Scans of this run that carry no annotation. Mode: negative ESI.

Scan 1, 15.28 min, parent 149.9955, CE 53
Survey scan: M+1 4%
m/z | 106.0057 | 149.9956 | 57.9456 | 60.0524
Abundance | 999 | 966 | 801 | 649

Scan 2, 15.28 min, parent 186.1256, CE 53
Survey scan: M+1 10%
m/z | 186.1255 | 160.9169 | 67.0975 | 173.1976
Abundance | 999 | 67 | 54 | 54

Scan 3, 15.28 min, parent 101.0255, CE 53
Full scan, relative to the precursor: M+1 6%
m/z | 101.0254 | 91.9754 | 73.0295 | 81.9303 | 79.9136
Abundance | 999 | 726 | 699 | 652 | 576

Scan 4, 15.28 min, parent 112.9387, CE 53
m/z | 68.9958 | 112.9387 | 79.9578 | 91.9744 | 62.9975
Abundance | 999 | 233 | 195 | 73 | 56

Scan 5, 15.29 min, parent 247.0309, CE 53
m/z | 77.0113 | 64.9525 | 124.0214 | 80.9860
Abundance | 999 | 875 | 870 | 441

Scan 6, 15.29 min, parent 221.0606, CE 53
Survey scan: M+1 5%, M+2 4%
m/z | 134.0291 | 208.5810 | 207.6465 | 132.7082 | 129.1135 | 60.1550 | 57.8347 | 61.4271 | 51.5070
Abundance | 999 | 932 | 916 | 827 | 808 | 749 | 725 | 703 | 619

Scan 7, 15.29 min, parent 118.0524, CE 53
m/z | 66.8719 | 72.7649 | 53.0735 | 53.6970
Abundance | 999 | 985 | 919 | 886

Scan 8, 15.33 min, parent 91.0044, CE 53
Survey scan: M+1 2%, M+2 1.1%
m/z | 85.2982 | 78.0062 | 81.6263 | 79.4074 | 74.0397 | 60.2361 | 53.7470 | 56.6360
Abundance | 999 | 974 | 946 | 939 | 925 | 878 | 721 | 710

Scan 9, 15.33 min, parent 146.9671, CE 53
m/z | 61.9883 | 89.0252 | 100.3401 | 69.5921
Abundance | 999 | 74 | 56 | 43

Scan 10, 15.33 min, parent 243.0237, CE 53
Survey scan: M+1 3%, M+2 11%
m/z | 64.9524 | 124.0211 | 77.0110 | 74.0073 | 120.0140 | 90.8705 | 99.0557 | 211.8243
Abundance | 999 | 804 | 572 | 562 | 452 | 412 | 377 | 360

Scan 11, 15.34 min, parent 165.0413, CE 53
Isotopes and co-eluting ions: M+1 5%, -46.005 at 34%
m/z | 75.0088 | 114.4098 | 132.3943
Abundance | 999 | 763 | 748

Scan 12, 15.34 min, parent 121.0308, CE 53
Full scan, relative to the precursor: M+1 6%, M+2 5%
m/z | 121.0309 | 91.9761 | 61.7885 | 74.4810 | 92.7194 | 90.3889 | 104.5790 | 77.7971 | 83.4336 | 51.6458 | 56.5407
Abundance | 999 | 268 | 267 | 252 | 248 | 247 | 236 | 234 | 225 | 219 | 195

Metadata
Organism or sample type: Rattus norvegicus
Mass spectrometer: Thermo Q Exactive Orbitrap
Health: control (group housed)
Time: 3 weeks treatment
Treatment: fluoxetine
Dose: 15 mg/kg/day
Material: serum
Run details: group: Control
Title: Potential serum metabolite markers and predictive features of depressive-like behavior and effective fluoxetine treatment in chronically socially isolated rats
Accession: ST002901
